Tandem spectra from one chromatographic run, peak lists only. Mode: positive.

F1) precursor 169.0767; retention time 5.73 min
Large [above 50% of base peak]: 169.076 | Small [below 15%]: 84.960	89.899	58.978	92.121	154.924	125.987	85.964

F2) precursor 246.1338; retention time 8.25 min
Large [above 50% of base peak]: 120.081	217.134 | Medium [15-50%]: 197.129 | Small [below 15%]: 89.899	157.989	218.137	140.141	236.023	218.077	234.988	135.990	196.989	72.086	121.085	216.911	167.181	67.965	66.950

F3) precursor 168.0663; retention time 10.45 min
Large [above 50% of base peak]: 84.960 | Medium [15-50%]: 143.997	125.987 | Small [below 15%]: 168.066	162.008	102.971	145.000

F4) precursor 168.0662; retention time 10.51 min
Large [above 50% of base peak]: 84.960 | Medium [15-50%]: 143.997	125.987 | Small [below 15%]: 168.066	162.008	102.971	89.894

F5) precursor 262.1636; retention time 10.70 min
Large [above 50% of base peak]: 233.166 | Medium [15-50%]: 120.081	216.139	188.144 | Small [below 15%]: 234.169	121.085	86.097	217.142	136.076	233.130	189.147	198.128	257.188

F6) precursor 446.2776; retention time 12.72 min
Large [above 50% of base peak]: 136.062 | Medium [15-50%]: 275.201 | Small [below 15%]: 284.067	389.785	293.212	111.123	257.182	341.981	158.010	172.937	272.704	257.290	183.804	250.025	383.906	345.865	184.091	334.964

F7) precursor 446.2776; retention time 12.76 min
Large [above 50% of base peak]: 136.062 | Medium [15-50%]: 275.202 | Small [below 15%]: 284.066	389.795	293.213	257.188	257.017	252.262	373.463	358.799	418.697	243.821	202.183	143.908	443.172	335.189	235.098	158.891

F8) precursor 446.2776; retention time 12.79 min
Large [above 50% of base peak]: 136.063 | Medium [15-50%]: 284.067	275.201 | Small [below 15%]: 293.212	389.803	418.684	122.874	250.002	330.180	142.911	124.165	260.943	283.196	172.826	268.310

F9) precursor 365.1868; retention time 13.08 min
Large [above 50% of base peak]: 268.134 | Medium [15-50%]: 269.137	284.067 | Small [below 15%]: 202.260	257.163	125.915	252.223	257.250	165.986	269.270	238.202	248.971	284.250	208.910	320.396	257.102	256.895	256.924

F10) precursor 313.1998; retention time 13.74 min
Large [above 50% of base peak]: 271.152 | Small [below 15%]: 200.165	277.217	272.156	284.067	182.062	144.082

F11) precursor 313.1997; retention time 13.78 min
Large [above 50% of base peak]: 271.152 | Medium [15-50%]: 200.165 | Small [below 15%]: 272.156	277.217	284.067	154.160	252.263	257.131	182.061	267.149	89.895	257.074	249.996

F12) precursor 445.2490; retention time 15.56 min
Large [above 50% of base peak]: 232.113 | Medium [15-50%]: 399.243	233.116 | Small [below 15%]: 284.067	389.789	400.245	389.822	250.029	257.181	377.082	257.112	389.842	192.897	110.061	428.390	257.240	422.223	226.987

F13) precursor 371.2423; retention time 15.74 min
Large [above 50% of base peak]: 329.194 | Small [below 15%]: 330.197	284.067	202.260	250.010	257.127	257.222	250.129	336.837	201.115	289.953	335.193	130.908	170.852	116.922	189.005

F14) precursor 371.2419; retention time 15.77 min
Large [above 50% of base peak]: 329.194 | Small [below 15%]: 330.197	284.067	252.221	257.126	257.141	147.828	190.813	257.244	160.815	257.307	123.889	228.991	117.138	160.037

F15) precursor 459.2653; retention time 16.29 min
Large [above 50% of base peak]: 232.113 | Small [below 15%]: 233.116	413.259	284.068	202.261	389.827	389.783	414.262	246.129	389.806	257.189	448.457	257.085	411.767	389.742	209.793	257.222	257.291

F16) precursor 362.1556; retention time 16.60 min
Large [above 50% of base peak]: 334.160 | Medium [15-50%]: 335.163 | Small [below 15%]: 284.067	256.264	335.213	89.896	220.965	257.158	276.922	175.184	143.074	162.166	176.076	303.881	140.980

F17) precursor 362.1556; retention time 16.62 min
Large [above 50% of base peak]: 334.160 | Medium [15-50%]: 335.163 | Small [below 15%]: 284.067	256.264	89.898	257.131	257.108

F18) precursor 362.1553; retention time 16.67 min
Large [above 50% of base peak]: 334.160 | Medium [15-50%]: 335.163 | Small [below 15%]: 284.067	256.265	257.236	252.211	238.122	89.897	143.073	336.168	228.747	324.784	257.154

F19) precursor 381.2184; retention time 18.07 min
Large [above 50% of base peak]: 268.134 | Medium [15-50%]: 188.144 | Small [below 15%]: 284.067	269.138	202.258	250.088	222.129	329.345	257.231	335.210	257.211	116.924	199.233	363.035	220.837	252.153	257.155	137.084

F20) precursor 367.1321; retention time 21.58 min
Large [above 50% of base peak]: 247.074 | Small [below 15%]: 248.077	284.067	257.150	176.090	126.877	252.190	341.820	252.950	285.992	181.002	228.743	257.200	130.959	109.128	355.946	268.089	345.321

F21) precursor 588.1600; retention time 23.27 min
Large [above 50% of base peak]: 467.085 | Medium [15-50%]: 284.067 | Small [below 15%]: 448.348	389.816	329.400	252.196	257.117	418.664	373.438	395.742	491.342	358.836	257.062	346.980

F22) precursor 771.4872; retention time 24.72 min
Large [above 50% of base peak]: 685.378 | Medium [15-50%]: 686.381	284.067	389.807	645.740 | Small [below 15%]: 523.272	257.158	257.190	418.700	257.178	645.351	448.433	252.242	445.655	257.043	342.026	689.559	525.136

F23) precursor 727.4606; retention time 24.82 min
Large [above 50% of base peak]: 641.351 | Medium [15-50%]: 642.357	284.067 | Small [below 15%]: 389.837	601.323	645.749	463.250	418.691	257.133	257.240	448.438	252.245	537.792	250.004	382.147	723.542	257.065	272.913

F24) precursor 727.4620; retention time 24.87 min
Large [above 50% of base peak]: 641.351 | Medium [15-50%]: 642.355	463.252	284.067 | Small [below 15%]: 601.319	389.814	479.250	645.715	375.200	418.716	389.854	274.946	472.686	389.739	257.121	523.737	537.818	521.314

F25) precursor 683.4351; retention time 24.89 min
Large [above 50% of base peak]: 597.326 | Medium [15-50%]: 598.329	284.067 | Small [below 15%]: 557.291	389.830	419.225	645.702	611.342	537.789	389.808	257.190	257.228	448.403	202.215	348.110	257.003	257.048	598.992

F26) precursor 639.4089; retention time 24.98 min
Large [above 50% of base peak]: 553.299 | Medium [15-50%]: 554.303	284.067	513.268 | Small [below 15%]: 389.792	389.806	375.200	389.764	418.729	617.409	257.209	257.215	257.107	448.393	408.239	472.701	413.796	349.094

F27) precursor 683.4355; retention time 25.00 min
Large [above 50% of base peak]: 597.325 | Medium [15-50%]: 598.330	557.295	419.227	284.067 | Small [below 15%]: 645.714	389.823	283.874	257.149	435.222	287.148	257.187	257.107	271.152	243.122	252.234	678.832	363.054

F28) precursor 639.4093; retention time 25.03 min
Large [above 50% of base peak]: 553.299 | Medium [15-50%]: 554.302	284.067	513.268 | Small [below 15%]: 375.199	448.424	389.846	389.876	418.723	567.316	584.170	252.238	634.822	257.168	283.971	381.793	270.030	212.955

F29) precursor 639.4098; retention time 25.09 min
Large [above 50% of base peak]: 553.299 | Medium [15-50%]: 554.304	513.268	284.067	375.201 | Small [below 15%]: 287.149	389.815	257.102	448.407	271.153	418.740	257.216	252.227	257.136	401.950	567.316	282.070	250.034

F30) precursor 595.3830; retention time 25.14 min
Large [above 50% of base peak]: 509.273 | Medium [15-50%]: 510.276	284.067	469.241	389.825	331.174 | Small [below 15%]: 257.159	472.701	448.417	347.168	523.290	271.153	250.022	418.724	389.872	180.890	257.138	257.122

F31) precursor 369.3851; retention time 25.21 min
Large [above 50% of base peak]: 324.327 | Medium [15-50%]: 325.330 | Small [below 15%]: 284.067	252.238

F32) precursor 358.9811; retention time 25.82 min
Large [above 50% of base peak]: 229.974 | Medium [15-50%]: 116.053	284.067	283.037 | Small [below 15%]: 152.014	252.989	292.040	207.092	257.162	257.076	257.094	257.211	89.897	288.733	234.266	333.349	202.218	257.222

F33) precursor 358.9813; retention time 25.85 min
Large [above 50% of base peak]: 229.974	116.053 | Medium [15-50%]: 284.067	152.014 | Small [below 15%]: 283.037	88.022	207.093	89.895	252.990	252.201	257.181	329.407	257.059	125.915	216.052	141.865	217.932	180.891

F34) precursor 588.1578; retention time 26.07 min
Large [above 50% of base peak]: 467.085 | Medium [15-50%]: 284.067 | Small [below 15%]: 389.810	448.377	389.785	389.839	257.036	418.706	435.363	458.826	389.756	415.303	454.153	280.285	257.197	324.723	415.285

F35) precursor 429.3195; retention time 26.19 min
Large [above 50% of base peak]: 311.295 | Medium [15-50%]: 284.066 | Small [below 15%]: 389.793	373.459	202.211	228.736	173.811	252.209	403.175	184.180	260.911	128.152	257.206	273.108	149.129	257.202

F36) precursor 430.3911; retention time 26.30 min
Large [above 50% of base peak]: 311.295 | Medium [15-50%]: 312.299 | Small [below 15%]: 284.066	389.791	252.216	257.071

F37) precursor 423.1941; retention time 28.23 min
Large [above 50% of base peak]: 279.175	133.065 | Medium [15-50%]: 301.157	280.178 | Small [below 15%]: 284.067	389.783	257.204	418.719	257.128	257.152	257.101	130.035	252.225	225.154	417.330	114.087	345.122	131.058

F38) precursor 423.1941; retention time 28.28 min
Large [above 50% of base peak]: 279.175	133.065 | Medium [15-50%]: 301.157 | Small [below 15%]: 280.179	284.067	319.168	389.803	389.830	257.169	257.117	148.117	358.671	121.909	383.968	377.102	207.213	316.791	381.907

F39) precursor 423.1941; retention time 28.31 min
Large [above 50% of base peak]: 279.175	133.065 | Medium [15-50%]: 301.158	280.179 | Small [below 15%]: 365.195	284.067	302.161	319.168	389.809	257.163	257.063	229.791	250.043	134.069	257.171	228.772	340.074	389.792

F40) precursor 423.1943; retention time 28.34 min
Large [above 50% of base peak]: 279.175 | Medium [15-50%]: 133.065	301.157	280.178	365.194 | Small [below 15%]: 284.067	389.846	257.104	319.168	257.167	134.069	389.811	302.160	143.891	105.037	225.751	202.223	246.745

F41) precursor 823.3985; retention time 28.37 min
Large [above 50% of base peak]: 423.194 | Medium [15-50%]: 284.067	645.625 | Small [below 15%]: 389.815	257.183	448.352	418.726	257.233	568.038	250.160	257.155	257.139	563.178	638.709	543.960	257.202	252.200	741.043

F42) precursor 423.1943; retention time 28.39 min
Large [above 50% of base peak]: 279.175 | Medium [15-50%]: 133.065	301.158	365.195	280.178 | Small [below 15%]: 284.066	389.799	252.200	228.751	329.403	297.682	257.206	278.869	143.888	109.048	272.337	250.019	389.824

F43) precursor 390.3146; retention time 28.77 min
Large [above 50% of base peak]: 336.327 | Medium [15-50%]: 354.337	284.068	319.300 | Small [below 15%]: 345.985	257.145	272.850	257.233	193.190	257.110	223.165	280.320	304.791	314.194	290.984	147.815	290.975

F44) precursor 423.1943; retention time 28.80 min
Large [above 50% of base peak]: 301.157 | Medium [15-50%]: 279.175 | Small [below 15%]: 302.160	284.067	319.168	280.179	389.839	418.721	133.065	252.240	348.862	106.028	256.941	371.847

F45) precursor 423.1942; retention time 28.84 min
Large [above 50% of base peak]: 301.157 | Medium [15-50%]: 279.175 | Small [below 15%]: 302.161	319.168	284.068	389.801	280.179	173.097

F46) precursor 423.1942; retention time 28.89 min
Large [above 50% of base peak]: 301.157 | Medium [15-50%]: 279.175 | Small [below 15%]: 302.160	319.168	284.066	389.829	280.178	418.753	257.120	389.854	250.042	257.087	280.285	257.139

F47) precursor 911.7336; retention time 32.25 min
Large [above 50% of base peak]: 655.492	631.492 | Medium [15-50%]: 656.494	337.236	629.475	632.494 | Small [below 15%]: 284.067	335.220	389.815	645.577	654.475	630.479	418.692	653.478	472.664	586.197	627.461	833.351

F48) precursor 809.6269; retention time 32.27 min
Large [above 50% of base peak]: 527.372 | Medium [15-50%]: 625.517	528.375	284.067 | Small [below 15%]: 645.579	389.828	603.536	626.521	448.320	329.377	335.193	389.805	418.703	389.855	529.067	257.087	257.160	283.968

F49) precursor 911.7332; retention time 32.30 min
Large [above 50% of base peak]: 655.492	631.492 | Medium [15-50%]: 337.236	656.496 | Small [below 15%]: 284.067	629.476	632.497	645.554	389.846	448.304	335.219	252.171	329.366	654.474	257.175	472.668	418.699	389.828

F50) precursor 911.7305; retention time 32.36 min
Large [above 50% of base peak]: 655.492 | Medium [15-50%]: 631.492	337.236	656.495	284.068 | Small [below 15%]: 629.477	389.809	645.554	472.652	448.303	632.495	418.679	257.200	257.155	329.365	252.169	802.851	335.219

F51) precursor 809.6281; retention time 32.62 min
Large [above 50% of base peak]: 527.371 | Medium [15-50%]: 528.376	625.519	284.067	389.851 | Small [below 15%]: 626.524	257.185	257.249	603.533	682.693	418.671	257.120	641.386	793.621	448.249	514.161	445.895	415.291

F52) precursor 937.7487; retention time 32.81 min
Large [above 50% of base peak]: 655.492	657.507 | Medium [15-50%]: 656.495	337.236	653.474	284.067	639.497	389.849	658.509 | Small [below 15%]: 645.500	654.480	252.150	335.220	640.499	641.509	333.204	448.267	257.200

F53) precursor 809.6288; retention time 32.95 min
Large [above 50% of base peak]: 527.371 | Medium [15-50%]: 625.518	528.375	284.067	389.832	645.588 | Small [below 15%]: 448.328	626.515	257.166	389.807	418.679	257.139	716.182	618.519	648.377	257.219	779.065	373.457

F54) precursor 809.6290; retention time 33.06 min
Large [above 50% of base peak]: 527.371 | Medium [15-50%]: 528.376	625.517	284.067	645.624 | Small [below 15%]: 389.829	603.537	329.399	761.543	537.727	626.520	448.350	257.278	714.156	326.719	270.919	444.702	502.189

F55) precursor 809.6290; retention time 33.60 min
Large [above 50% of base peak]: 527.372 | Medium [15-50%]: 625.517	528.374	284.067 | Small [below 15%]: 645.580	389.820	389.851	472.673	448.322	389.792	329.376	257.122	252.180	257.100	257.150	590.089	565.602	232.986

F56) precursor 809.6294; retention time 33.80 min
Large [above 50% of base peak]: 527.372 | Medium [15-50%]: 625.519	528.375	284.066	389.850 | Small [below 15%]: 645.670	257.199	494.912	257.166	257.260	603.544	487.578	448.381	257.186	374.958	257.090	575.951	258.883

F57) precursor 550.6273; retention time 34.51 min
Large [above 50% of base peak]: 298.346 | Small [below 15%]: 299.350	284.066	389.821	418.681	537.776	257.111	373.454	252.202	472.654	257.205	448.359	326.180	313.346	262.155	186.869	310.936	371.301

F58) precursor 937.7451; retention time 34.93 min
Large [above 50% of base peak]: 655.490	657.506 | Medium [15-50%]: 653.474	656.493	639.495	337.235	658.508	284.066 | Small [below 15%]: 654.479	640.499	645.727	389.823	809.064	448.422	257.160	418.701	830.302	830.222

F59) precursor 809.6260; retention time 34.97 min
Large [above 50% of base peak]: 527.370 | Medium [15-50%]: 625.516	528.374	284.067 | Small [below 15%]: 389.836	645.735	626.519	448.424	603.536	583.847	418.710	245.133	257.172	537.806	493.247	257.234	294.151	339.397

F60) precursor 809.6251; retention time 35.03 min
Large [above 50% of base peak]: 527.370 | Medium [15-50%]: 625.516	528.375	284.066 | Small [below 15%]: 389.825	626.520	645.769	448.450	603.538	252.254	257.253	335.201	472.688	213.197	559.727	366.205	267.960	324.191

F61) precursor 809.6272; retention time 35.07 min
Large [above 50% of base peak]: 527.371 | Medium [15-50%]: 625.517	528.374	284.067 | Small [below 15%]: 645.755	389.842	257.253	626.518	252.249	603.534	715.970	470.917	735.698	749.621	428.039	729.088	257.268	465.909

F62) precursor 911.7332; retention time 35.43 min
Large [above 50% of base peak]: 655.491 | Medium [15-50%]: 631.492	656.496	337.235 | Small [below 15%]: 629.475	389.823	632.494	284.066	645.609	448.339	252.192	654.479	257.129	809.082	329.393	257.197	646.440	889.919

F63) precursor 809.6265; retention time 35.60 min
Large [above 50% of base peak]: 527.371 | Medium [15-50%]: 625.517	528.375	284.066 | Small [below 15%]: 389.820	626.520	645.647	603.542	448.362	472.688	448.349	329.410	461.114	418.713	557.322	257.236	780.960	674.464

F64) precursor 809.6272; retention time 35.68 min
Large [above 50% of base peak]: 527.372 | Medium [15-50%]: 625.519	528.377	284.066 | Small [below 15%]: 603.536	389.806	645.649	448.365	626.522	418.710	472.684	586.254	725.116	725.319	278.956	477.366	257.186	257.159

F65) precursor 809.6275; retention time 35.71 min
Large [above 50% of base peak]: 527.371 | Medium [15-50%]: 625.518	528.375	284.067 | Small [below 15%]: 389.813	626.519	257.196	645.640	418.686	603.535	472.655	448.364	373.461	389.788	660.838	210.066	770.512	624.313

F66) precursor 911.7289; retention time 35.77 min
Large [above 50% of base peak]: 655.491 | Medium [15-50%]: 631.493	656.495	337.236	284.067	629.476 | Small [below 15%]: 632.494	389.836	645.679	627.467	257.119	809.087	448.390	335.186	389.803	418.696	630.469	715.989

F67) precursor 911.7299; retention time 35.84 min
Large [above 50% of base peak]: 655.491 | Medium [15-50%]: 631.492	656.494	337.236	629.476	389.813 | Small [below 15%]: 284.067	335.220	645.650	632.496	472.715	840.364	613.478	653.475	257.167	252.208	809.094	257.153

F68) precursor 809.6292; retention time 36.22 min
Large [above 50% of base peak]: 527.372 | Medium [15-50%]: 625.518	528.375	284.067 | Small [below 15%]: 626.519	389.848	645.616	603.533	448.347	257.167	418.699	472.669	329.396	257.138	335.190	442.308	257.117	252.195

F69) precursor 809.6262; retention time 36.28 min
Large [above 50% of base peak]: 527.372 | Medium [15-50%]: 625.518	528.375	284.066 | Small [below 15%]: 389.852	603.535	645.633	626.522	472.734	716.106	257.194	520.730	434.796	228.281	655.362	389.885	389.822	537.867

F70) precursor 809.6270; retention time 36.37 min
Large [above 50% of base peak]: 527.371 | Medium [15-50%]: 528.376	625.517 | Small [below 15%]: 284.067	626.524	603.538	645.658	389.843	472.717	448.372	257.132	389.866	252.210	537.847	788.938	257.077	789.050	536.331

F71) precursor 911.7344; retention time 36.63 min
Large [above 50% of base peak]: 655.492 | Medium [15-50%]: 631.493	337.235	656.495	284.067	632.497	629.477	645.672 | Small [below 15%]: 389.829	448.384	877.883	809.108	630.484	628.467	257.233	252.216	653.472	627.467

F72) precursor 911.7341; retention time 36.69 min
Large [above 50% of base peak]: 655.492 | Medium [15-50%]: 631.492	656.495	337.236	284.066	632.492	629.474 | Small [below 15%]: 335.220	389.839	645.694	654.474	257.170	840.376	653.483	373.459	809.105	537.786	418.690

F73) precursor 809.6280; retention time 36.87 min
Large [above 50% of base peak]: 527.372 | Medium [15-50%]: 625.518	528.375 | Small [below 15%]: 284.068	645.701	626.520	389.784	472.684	537.809	257.165	448.403	418.706	335.201	769.281	228.748	363.138	342.392	426.081

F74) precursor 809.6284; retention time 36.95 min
Large [above 50% of base peak]: 527.372 | Medium [15-50%]: 528.375	625.519	284.066 | Small [below 15%]: 626.521	389.820	389.866	645.627	603.536	257.137	448.357	472.696	418.725	435.082	329.404	563.620	352.072	504.920

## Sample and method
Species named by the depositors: Actinobacteria
Study: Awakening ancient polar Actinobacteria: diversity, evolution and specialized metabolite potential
